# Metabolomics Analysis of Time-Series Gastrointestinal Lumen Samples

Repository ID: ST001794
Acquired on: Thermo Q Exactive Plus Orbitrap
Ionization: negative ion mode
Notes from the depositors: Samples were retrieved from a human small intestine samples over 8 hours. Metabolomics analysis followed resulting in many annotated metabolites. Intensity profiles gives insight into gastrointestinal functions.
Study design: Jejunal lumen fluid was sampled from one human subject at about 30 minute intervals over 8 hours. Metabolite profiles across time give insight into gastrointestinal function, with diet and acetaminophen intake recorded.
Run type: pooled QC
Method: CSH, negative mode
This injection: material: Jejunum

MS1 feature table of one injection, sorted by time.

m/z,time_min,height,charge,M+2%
141.0090,8.63,1.6e5,-,-
141.0218,8.64,1.7e5,-,-
171.1377,8.64,1.6e5,-,-
246.9803,8.64,1.4e5,-,-
382.9142,8.64,1.3e5,-,-
141.0462,8.64,2.0e5,-,-
163.1114,8.64,1.8e5,-,-
417.3211,8.64,1.1e5,-,-
778.5927,8.64,1.1e5,-,-
387.0615,8.65,1.4e5,-,-
215.0812,8.65,1.2e5,-,-
212.0960,8.66,2.2e5,-,-
370.2430,8.66,1.1e5,-,-
232.9782,8.67,2.0e5,-,-
619.4602,8.68,3.2e5,-,-
140.9849,8.68,2.2e5,-,-
135.0344,8.68,2.1e5,-,-
483.3265,8.69,1.7e5,-,-
394.2867,8.69,1.3e5,-,-
114.9347,8.69,1.2e5,-,-
176.9481,8.70,1.4e5,-,-
427.0173,8.70,1.2e5,-,-
805.4193,8.70,1.4e5,-,-
470.2666,8.70,1.2e5,-,-
140.9848,8.71,2.7e5,-,-
211.9282,8.71,1.3e5,-,-
620.4623,8.73,2.1e5,-,-
155.9454,8.73,1.9e5,-,-
141.0211,8.73,1.8e5,-,-
121.0279,8.73,1.4e5,-,-
445.3527,8.73,1.4e5,-,-
212.0144,8.74,9.2e5,-,-
137.0260,8.75,2.6e5,-,-
118.0283,8.75,2.2e5,-,-
426.9805,8.75,1.1e5,-,-
135.0344,8.75,2.1e5,-,-
820.6403,8.75,1.9e5,-,-
577.4134,8.75,1.8e5,-,-
274.9709,8.75,1.2e5,-,-
352.9280,8.75,1.2e5,-,-
262.9264,8.77,1.1e5,-,-
212.0994,8.78,2.1e5,-,-
212.0516,8.78,1.9e5,-,-
777.5908,8.80,1.7e5,-,-
240.9445,8.81,1.8e5,-,-
141.0089,8.81,1.7e5,-,-
809.6440,8.82,3.1e5,-,-
465.3242,8.82,1.6e5,-,-
143.1062,8.83,4.3e5,-,-
194.9875,8.84,1.1e5,-,-
141.0089,8.84,1.7e5,-,-
374.8936,8.84,1.4e5,-,-
248.9961,8.84,1.2e5,-,-
383.1736,8.85,1.4e5,-,-
334.1058,8.85,1.4e5,-,-
316.9771,8.85,1.2e5,-,-
212.9267,8.86,2.2e5,-,-
288.9081,8.86,1.1e5,-,-
288.0298,8.87,2.0e5,-,-
136.9897,8.87,1.3e5,-,-
224.0222,8.87,1.3e5,-,-
212.0149,8.87,1.1e6,-,-
284.2669,8.87,1.8e5,-,-
226.0897,8.87,1.6e5,-,-
233.1538,8.87,1.3e5,-,-
387.0615,8.88,1.4e5,-,-
212.0549,8.89,3.5e5,-,-
450.3135,8.90,1.2e5,-,-
212.0199,8.91,1.0e6,-,-
379.2674,8.92,1.4e5,-,-
820.6409,8.93,1.7e5,-,-
141.0089,8.93,1.6e5,-,-
155.9455,8.93,1.6e5,-,-
262.9265,8.93,1.4e5,-,-
278.9378,8.93,1.3e5,-,-
494.9194,8.93,1.2e5,-,-
156.0110,8.94,7.0e5,-,-
116.0238,8.94,1.2e5,-,-
795.5933,8.94,1.1e5,-,-
220.0191,8.97,1.2e5,-,-
176.9823,8.98,2.0e5,-,-
140.9850,8.99,2.5e5,-,-
213.0205,8.99,1.6e5,-,-
141.0218,8.99,1.8e5,-,-
235.9785,8.99,1.2e5,-,-
137.0260,9.00,2.6e5,-,-
440.9478,9.01,2.2e5,-,-
201.0243,9.02,2.9e5,-,-
212.0960,9.02,2.3e5,-,-
126.0909,9.04,1.6e5,-,-
286.9108,9.05,2.2e5,-,-
465.3246,9.05,1.4e5,-,-
777.5907,9.05,2.2e5,1,-
347.0102,9.05,1.3e5,-,-
522.9995,9.06,1.2e5,-,-
141.0081,9.07,1.9e5,-,-
394.2869,9.07,1.5e5,-,-
137.0260,9.07,2.7e5,-,-
135.0344,9.07,2.6e5,-,-
212.0994,9.07,1.9e5,-,-
508.9351,9.07,1.5e5,-,-
292.9451,9.07,1.3e5,-,-
155.9455,9.08,2.0e5,-,-
148.1117,9.08,1.3e5,-,-
212.0517,9.09,2.1e5,-,-
211.9282,9.09,1.2e5,-,-
212.0927,9.09,3.6e5,-,-
212.9262,9.12,2.3e5,-,-
135.0343,9.12,2.2e5,-,-
352.9281,9.12,1.4e5,-,-
379.2672,9.12,1.3e5,-,-
404.8961,9.12,1.3e5,-,-
508.3485,9.13,1.3e5,-,-
420.3217,9.13,1.3e5,-,-
139.0055,9.15,3.7e5,-,-
141.0089,9.15,1.8e5,-,-
146.0233,9.15,1.2e5,-,-
192.9573,9.16,1.6e5,-,-
215.0810,9.16,1.1e5,-,-
141.0467,9.18,2.4e5,-,-
212.0550,9.19,3.2e5,-,-
440.9478,9.19,2.2e5,-,-
137.0259,9.20,1.9e5,-,-
795.5934,9.20,1.5e5,-,-
218.9624,9.20,1.2e5,-,-
821.6403,9.20,1.2e5,-,-
507.3735,9.21,2.2e5,-,-
141.0218,9.21,2.0e5,-,-
116.9270,9.21,1.5e5,-,-
135.0344,9.21,2.4e5,-,-
213.0143,9.21,1.3e5,-,-
336.9632,9.22,3.7e5,-,-
348.9648,9.22,1.2e5,-,-
820.6404,9.23,2.1e5,-,-
146.9644,9.23,1.2e5,-,-
337.2353,9.24,1.2e5,-,-
496.8891,9.24,1.3e5,-,-
140.9852,9.25,2.9e5,-,-
316.1031,9.27,2.3e5,-,-
137.0260,9.28,2.3e5,-,-
174.9910,9.28,1.3e5,-,-
212.0961,9.29,2.4e5,-,-
240.9445,9.29,2.1e5,-,-
141.0453,9.29,2.6e5,-,-
233.9231,9.29,1.8e5,-,-
141.0088,9.30,1.9e5,-,-
171.1377,9.32,2.1e5,-,-
262.9263,9.32,1.4e5,-,-
137.0260,9.33,2.6e5,-,-
141.0218,9.34,2.0e5,-,-
212.0143,9.35,1.1e6,-,-
344.9782,9.35,1.7e5,-,-
633.6546,9.35,1.4e5,-,-
218.9623,9.35,1.3e5,-,-
891.6770,9.35,1.3e5,-,-
370.8674,9.35,1.3e5,-,-
141.0089,9.36,1.8e5,-,-
274.9709,9.36,1.3e5,-,-
314.9268,9.37,4.0e5,-,-
394.2866,9.37,1.3e5,-,-
217.0381,9.38,1.6e5,-,-
199.1693,9.38,1.5e5,-,-
186.1125,9.39,1.6e5,-,-
213.1324,9.39,1.3e5,-,-
139.0055,9.40,4.4e5,-,-
507.3727,9.40,3.2e5,-,-
352.9770,9.40,1.7e5,-,-
220.0192,9.40,1.2e5,-,-
748.6125,9.40,3.2e5,-,-
118.0282,9.40,2.3e5,-,-
213.0207,9.40,1.5e5,-,-
434.9798,9.40,1.4e5,-,-
795.5936,9.41,2.3e5,-,-
577.4131,9.41,1.8e5,-,-
478.9325,9.41,1.6e5,-,-
439.2824,9.42,1.9e5,-,-
747.6074,9.43,4.2e5,-,-
300.9112,9.43,1.3e5,-,-
706.5550,9.43,1.2e5,-,-
140.9851,9.43,3.0e5,-,-
482.3316,9.43,1.6e5,-,-
141.0088,9.44,2.2e5,-,-
286.1108,9.44,1.9e5,-,-
278.9381,9.44,1.2e5,-,-
394.2617,9.45,1.6e5,-,-
334.1057,9.45,1.3e5,-,-
196.0239,9.46,1.4e5,-,-
212.0550,9.46,3.5e5,-,-
141.0216,9.47,2.3e5,-,-
620.4627,9.47,1.3e5,-,-
271.9398,9.48,1.8e5,-,-
522.9994,9.48,1.6e5,-,-
508.9352,9.49,1.8e5,-,-
121.0279,9.49,1.6e5,-,-
269.2479,9.49,1.3e5,-,-
202.9862,9.50,1.0e6,-,-
796.5963,9.50,1.2e5,-,-
141.0211,9.52,2.1e5,-,-
141.0089,9.52,1.8e5,-,-
274.1805,9.52,1.4e5,-,-
